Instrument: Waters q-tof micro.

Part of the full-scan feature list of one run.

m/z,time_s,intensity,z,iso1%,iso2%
669.521,358,2.9e3,-,-,-
856.680,358,1.1e4,1,52,24
826.662,358,7.6e3,-,-,-
604.602,358,2.2e3,-,-,-
852.646,358,1.9e3,1,58,-
786.618,358,1.8e3,1,50,-
813.685,359,5.1e3,1,68,-
850.665,359,4.2e3,1,53,-
722.513,359,1.8e3,-,-,-
626.570,359,1.7e3,1,43,-
690.647,359,4.7e3,1,52,15
828.679,359,2.0e3,-,-,-
746.597,359,1.8e3,-,-,-
784.618,359,5.0e3,-,-,-
882.695,359,2.2e3,-,-,-
834.236,359,1.7e3,1,60,-
791.576,359,1.4e3,-,-,-
808.623,359,4.2e3,1,55,-
832.243,359,2.3e3,-,-,-
802.672,359,1.6e3,-,-,-
822.598,359,1.4e3,-,-,-
833.244,360,2.0e3,-,-,-
690.592,360,1.7e3,-,-,-
944.711,360,6.5e3,1,62,-
622.613,360,4.8e3,1,51,17
822.666,360,3.2e3,-,-,-
644.593,360,3.4e3,1,51,-
102.128,360,2.9e3,-,-,-
972.744,360,2.0e3,1,59,-
774.644,361,3.6e3,-,-,-
775.627,361,2.5e3,-,-,-
713.538,361,1.6e3,1,36,-
711.534,361,9.4e3,-,-,-
800.649,361,9.2e3,-,-,-
660.564,361,2.2e3,1,48,-
822.687,361,1.5e3,-,-,-
695.560,361,7.0e3,1,49,-
690.604,361,4.8e3,1,68,13
660.573,361,2.3e3,1,45,-
789.689,361,1.8e3,-,-,-
712.561,361,1.6e3,-,-,-
805.654,361,2.5e3,-,-,-
880.704,361,2.1e3,-,-,-
722.508,361,1.8e3,-,-,-
712.534,361,3.8e3,-,-,-
603.588,361,2.1e3,1,46,-
791.563,362,1.4e3,1,52,-
878.700,362,1.0e4,1,61,-
642.581,362,7.4e3,1,48,-
722.518,362,1.5e3,-,-,-
804.663,362,7.6e3,-,-,-
602.589,362,5.1e3,-,-,-
666.639,362,4.7e3,1,43,-
658.552,362,4.4e3,1,38,22
688.619,362,4.1e3,1,45,-
620.597,362,2.8e3,1,62,-
782.608,362,1.8e3,-,-,-
920.710,362,4.6e3,1,51,-
593.594,362,2.1e3,-,-,-
704.595,362,2.0e3,-,-,-
827.632,362,1.7e3,-,-,-
618.579,363,1.9e3,-,-,-
596.598,363,3.6e3,1,45,22
825.652,363,2.7e3,-,-,-
855.703,363,1.9e3,-,-,-
685.517,364,6.4e3,1,25,17
918.692,364,4.8e3,1,68,-
669.542,364,4.6e3,1,45,-
664.588,364,4.2e3,1,48,13
874.666,364,3.6e3,1,45,20
341.301,364,1.9e3,-,-,-
752.407,364,5.2e3,-,-,-
593.607,364,2.4e3,-,-,-
801.684,364,9.4e3,-,-,-
826.645,364,3.6e3,-,-,-
848.687,364,2.2e3,1,74,-
678.650,364,4.2e3,1,51,-
894.696,364,3.9e3,1,55,-
800.636,365,2.0e3,-,-,-
805.681,365,1.6e3,-,-,-
718.679,365,1.4e3,-,-,-
850.656,365,2.4e3,1,54,-
812.699,365,8.8e3,1,56,-
834.678,365,6.9e3,-,-,-
798.636,365,4.2e3,-,-,-
824.659,365,7.2e3,1,38,-
790.559,365,4.6e3,1,52,17
642.619,365,3.6e3,1,38,22
682.612,365,2.3e3,1,44,-
826.632,365,2.1e3,-,-,-
660.627,365,2.4e3,1,61,-
698.583,365,2.3e3,-,-,-
618.614,365,2.1e3,-,-,-
722.515,365,2.0e3,-,-,-
649.631,366,5.7e3,1,53,-
784.616,366,3.9e3,1,51,-
695.539,366,2.1e3,-,-,-
800.623,366,2.0e3,-,-,-
799.636,366,1.8e3,-,-,-
838.557,366,1.4e3,-,-,-
810.639,366,1.4e3,-,-,-
718.684,366,1.7e3,-,-,-
824.647,366,5.5e3,-,-,-
706.684,366,4.0e3,-,-,-
814.630,366,3.4e3,1,54,23
648.627,366,1.2e4,-,-,-
686.587,366,5.0e3,1,50,19
834.632,366,2.0e3,-,-,-
669.525,366,1.9e3,-,-,-
670.612,366,6.5e3,1,47,-
666.648,366,2.8e3,-,-,-
830.604,366,1.5e3,-,-,-
750.407,367,7.9e3,-,-,-
721.507,367,4.0e3,-,-,-
824.691,367,1.8e3,-,-,-
709.382,367,9.0e3,-,-,-
808.625,367,8.4e3,1,48,-
590.585,367,5.7e3,1,41,12
630.579,367,5.5e3,1,56,-
590.588,367,5.4e3,1,43,13
608.597,367,2.3e3,-,-,-
712.382,367,2.0e3,-,-,-
709.513,367,1.8e3,-,-,-
751.410,367,4.3e3,-,-,-
786.683,367,3.0e3,1,55,-
710.385,368,3.9e3,-,-,-
564.544,368,2.3e3,1,26,-
777.417,368,1.7e3,1,67,-
711.381,368,4.6e3,-,-,-
620.510,368,2.1e3,1,49,-
603.532,368,8.2e3,1,39,-
758.606,368,8.7e3,1,45,-
635.619,368,1.7e3,-,-,-
682.607,368,1.5e3,-,-,-
619.510,368,5.4e3,-,-,-
946.726,368,4.9e3,1,78,22
1048.768,368,2.0e3,-,-,-
581.549,369,3.7e3,-,-,-
947.720,369,2.6e3,1,41,-
754.420,369,1.5e3,-,-,-
709.518,369,1.4e3,-,-,-
577.517,369,8.0e3,1,51,-
593.493,369,2.7e3,-,-,-
722.509,369,1.9e3,1,46,-
644.593,369,1.4e3,-,-,-
314.276,369,1.4e3,-,-,-
537.524,369,6.4e3,1,32,-
753.423,369,5.4e3,1,25,-
563.540,369,4.4e3,-,-,-
555.534,369,3.4e3,1,28,-
338.342,369,2.9e3,-,-,-
788.615,369,2.9e3,-,-,-
732.587,369,2.2e3,1,57,-
579.532,369,3.6e3,-,-,-
622.615,369,2.5e3,-,-,-
786.634,370,1.4e3,-,-,-
687.532,370,7.1e3,1,49,-
367.322,370,4.3e3,1,28,-
829.691,370,3.4e3,-,-,-
663.520,370,2.7e3,-,-,-
671.559,370,8.6e3,-,-,-
666.605,370,5.8e3,1,46,-
876.651,370,4.8e3,1,57,18
631.563,370,2.4e3,-,-,-
830.706,370,3.7e3,1,47,-
664.457,370,3.0e3,-,-,-
836.652,370,2.1e3,-,-,-
902.728,370,1.8e3,1,59,-
847.688,371,3.8e3,1,14,-
647.543,371,2.4e3,-,-,-
866.663,371,1.1e4,1,49,23
934.645,371,2.3e3,-,-,-
928.748,371,2.2e3,1,79,22
780.668,371,4.0e3,1,43,18
852.684,371,3.4e3,-,-,-
960.670,371,2.3e3,1,48,-
882.634,371,1.7e3,1,51,-
647.552,371,3.3e3,-,-,-
798.680,371,8.1e3,1,55,20
690.686,371,1.9e3,1,51,-
579.534,372,7.5e3,1,40,-
632.634,372,5.0e3,1,41,-
918.694,372,2.9e3,1,67,-
654.613,372,2.0e3,1,39,-
690.694,372,2.0e3,-,-,-
341.305,372,1.2e4,1,22,4
614.573,372,7.8e3,1,49,-
313.274,372,7.7e3,-,-,-
339.290,372,6.6e3,1,21,-
682.613,372,1.8e3,-,-,-
342.322,372,1.4e3,-,-,-
605.551,372,8.5e3,1,46,-
668.615,372,3.4e3,-,-,-
878.692,372,3.1e3,1,53,-
623.559,372,2.9e3,1,56,-
761.625,372,2.4e3,-,-,-
799.668,372,1.5e3,-,-,-
916.679,372,1.9e3,1,60,-
934.657,372,1.4e3,-,-,-
706.689,372,2.2e3,-,-,-
1074.778,372,1.8e3,1,91,-
670.610,373,5.3e3,-,-,-
1074.794,373,2.6e3,1,61,38
774.274,373,2.5e3,1,34,-
686.586,373,2.1e3,-,-,-
772.271,373,3.6e3,-,-,-
786.624,373,1.6e3,-,-,-
1074.809,373,1.4e3,-,-,-
877.720,374,7.6e3,-,-,-
976.621,374,4.4e3,-,-,-
996.736,374,2.2e3,1,69,-
649.626,374,1.4e3,-,-,-
841.146,374,1.1e4,1,27,-
974.752,374,8.3e3,1,54,-
858.624,374,7.3e3,1,28,-
910.641,374,4.8e3,1,29,-
925.618,374,4.8e3,-,-,-
636.629,374,3.5e3,1,55,-
837.633,374,1.5e3,2,87,-
819.349,374,2.2e3,-,-,-
902.618,374,1.4e3,-,-,-
184.074,374,3.9e3,-,-,-
819.196,374,2.7e3,-,-,-
1044.609,374,1.7e3,-,-,-
924.605,375,3.7e3,-,-,-
926.625,375,2.1e3,-,-,-
823.678,375,1.6e3,-,-,-
977.623,375,2.1e3,1,38,-
854.697,375,5.0e3,1,59,-
656.585,375,1.9e3,1,64,-
810.640,375,1.6e3,-,-,-
867.701,375,1.6e3,-,-,-
616.602,376,2.7e3,-,-,-
721.502,376,1.9e3,-,-,-
837.684,376,4.6e3,1,54,19
855.700,376,2.9e3,-,-,-
689.585,377,2.4e3,-,-,-
948.735,377,2.2e3,-,-,-
673.622,377,3.9e3,-,-,-
1024.775,377,6.1e3,1,63,24
721.717,377,5.8e3,-,-,-
790.669,377,3.9e3,-,-,-
790.561,377,3.6e3,-,-,-
634.620,377,2.1e3,-,-,-
678.015,377,1.7e3,-,-,-
743.035,377,1.5e3,2,117,-
612.609,377,1.2e4,1,44,11
810.686,377,2.5e3,-,-,-
630.845,377,1.7e3,-,-,-
694.670,378,2.6e3,1,22,-
630.882,378,2.2e3,-,-,-
722.722,378,3.4e3,-,-,-
738.597,378,2.9e3,1,55,10
791.671,378,2.4e3,-,-,-
674.640,378,8.6e3,1,41,14
656.633,378,7.7e3,1,50,16
878.666,378,5.9e3,1,61,-
678.004,378,2.4e3,2,80,-
791.561,378,1.8e3,-,-,-
851.638,378,1.6e3,-,-,-
855.684,378,1.4e3,1,43,-
693.671,378,1.0e4,-,-,-
338.345,378,2.6e3,-,-,-
854.663,378,4.4e3,-,-,-
948.743,379,6.7e3,1,60,20
850.630,379,2.6e3,-,-,-
975.764,379,4.3e3,-,-,-
696.625,379,3.2e3,1,53,-
904.716,379,1.8e3,1,63,-
732.696,379,1.5e3,1,53,-
852.650,379,1.1e4,1,56,-
855.664,379,1.6e3,-,-,-
907.269,380,1.5e3,-,-,-
922.728,380,4.3e3,1,61,21
838.715,380,4.1e3,1,38,18
666.652,380,6.7e3,1,50,-
695.705,380,2.4e3,1,44,-
586.593,380,2.2e3,-,-,-
884.727,380,1.5e3,-,-,-
861.701,380,1.4e3,-,-,-
760.583,381,1.8e3,-,-,-
880.716,381,6.2e3,1,57,-
1050.792,381,6.4e3,1,67,29
712.594,381,1.9e3,-,-,-
824.615,381,3.0e3,-,-,-
881.708,382,1.4e3,-,-,-
858.696,383,8.2e3,1,52,29
974.758,383,7.7e3,1,65,29
1000.774,383,7.6e3,1,76,27
884.713,383,6.9e3,1,66,18
854.698,383,3.7e3,1,40,-
896.717,383,3.6e3,-,-,-
870.747,383,4.1e3,-,-,-
871.762,384,2.0e3,-,-,-
837.682,384,2.0e3,1,57,-
972.745,385,3.8e3,-,-,-
828.680,385,3.1e3,1,70,-
338.342,385,2.8e3,-,-,-
896.708,385,1.8e3,-,-,-
815.616,385,1.7e3,1,48,-
656.635,385,2.2e3,1,44,-
831.588,385,1.6e3,1,66,-
973.762,385,1.4e3,-,-,-
712.601,385,1.7e3,-,-,-
684.628,385,2.3e3,-,-,-
674.663,385,2.0e3,-,-,-
810.657,385,1.6e3,1,75,-
662.642,385,1.5e3,1,33,-
644.634,386,2.5e3,-,-,-
805.576,386,2.4e3,1,56,-
674.635,386,5.6e3,1,21,-
833.688,386,3.4e3,-,-,-
784.637,386,1.5e3,-,-,-
789.610,386,1.5e3,-,-,-
694.682,386,4.0e3,1,44,-
948.743,386,2.8e3,1,65,-
832.683,386,6.3e3,-,-,-
817.717,386,3.2e3,-,-,-
1026.790,386,2.6e3,1,66,32
790.563,386,2.1e3,-,-,-
802.678,386,1.6e3,-,-,-
852.686,387,1.7e3,-,-,-
856.717,387,4.1e3,1,55,-
653.653,387,1.6e3,-,-,-
790.551,387,1.4e3,-,-,-
946.728,387,5.5e3,1,61,42
947.728,387,3.2e3,1,74,-
884.711,387,1.4e3,-,-,-
709.514,388,1.4e3,-,-,-
226.952,388,1.9e3,-,-,-
195.122,388,1.4e3,-,-,-
686.586,388,1.1e4,1,53,-
687.587,388,5.3e3,-,-,-
880.713,388,3.2e3,1,50,-
706.683,388,8.2e3,1,46,-
923.728,388,1.7e3,-,-,-
326.378,388,1.6e3,-,-,-
922.724,389,2.5e3,-,-,-
676.659,389,1.8e3,1,54,-
698.636,389,1.5e3,-,-,-
662.581,389,4.2e3,1,61,-
682.686,389,2.5e3,1,47,-
646.613,389,1.1e4,1,40,-
662.588,389,5.6e3,1,46,15
682.678,389,3.1e3,1,39,-
644.633,390,1.1e4,1,50,-
826.657,390,1.9e3,-,-,-
790.566,390,1.8e3,1,58,19
644.636,390,1.0e4,1,52,-
662.643,390,7.5e3,1,49,-
700.599,390,6.7e3,1,53,-
721.702,390,2.3e3,-,-,-
826.671,390,2.2e3,-,-,-
760.590,390,1.6e3,-,-,-
186.222,390,1.6e3,-,-,-
686.615,390,2.4e3,-,-,-
722.516,390,1.5e3,-,-,-
668.658,390,1.5e3,1,62,-
608.517,390,1.4e3,-,-,-
1076.806,391,3.2e3,1,78,-
629.558,391,1.7e3,-,-,-
607.506,391,3.6e3,-,-,-
852.679,391,1.9e3,1,53,-
602.552,391,1.2e4,1,50,11
623.480,391,9.3e3,1,37,17
630.584,391,8.2e3,-,-,-
367.337,391,6.9e3,1,29,-
643.577,391,6.2e3,1,39,-
668.651,391,1.8e3,-,-,-
385.347,391,5.8e3,1,27,-
608.506,391,1.8e3,-,-,-
974.754,392,2.1e3,1,74,-
814.716,392,3.8e3,1,56,-
836.694,392,3.3e3,1,58,-
680.663,393,2.8e3,-,-,-
948.743,393,8.0e3,1,66,-
774.672,393,2.0e3,1,58,-
800.689,393,1.9e3,-,-,-
786.633,393,2.3e3,-,-,-
816.646,393,1.8e3,-,-,-
894.694,394,5.7e3,1,62,-
846.294,395,5.8e3,1,73,65
920.708,395,5.1e3,1,48,-
786.657,395,4.6e3,1,41,-
668.620,395,1.7e3,1,49,-
807.588,395,3.2e3,1,74,26
781.457,395,2.9e3,1,52,12
791.614,395,2.8e3,1,49,-
715.563,395,2.4e3,1,40,-
802.390,395,1.8e3,1,54,-
827.702,395,1.7e3,-,-,-
673.571,395,3.0e3,-,-,-
699.588,395,2.2e3,-,-,-
673.629,395,2.0e3,-,-,-
689.544,395,2.3e3,-,-,-
760.639,396,3.7e3,1,44,18
565.555,396,3.6e3,1,47,-
313.274,396,2.5e3,1,20,-
788.664,396,2.1e3,-,-,-
566.566,396,2.0e3,-,-,-
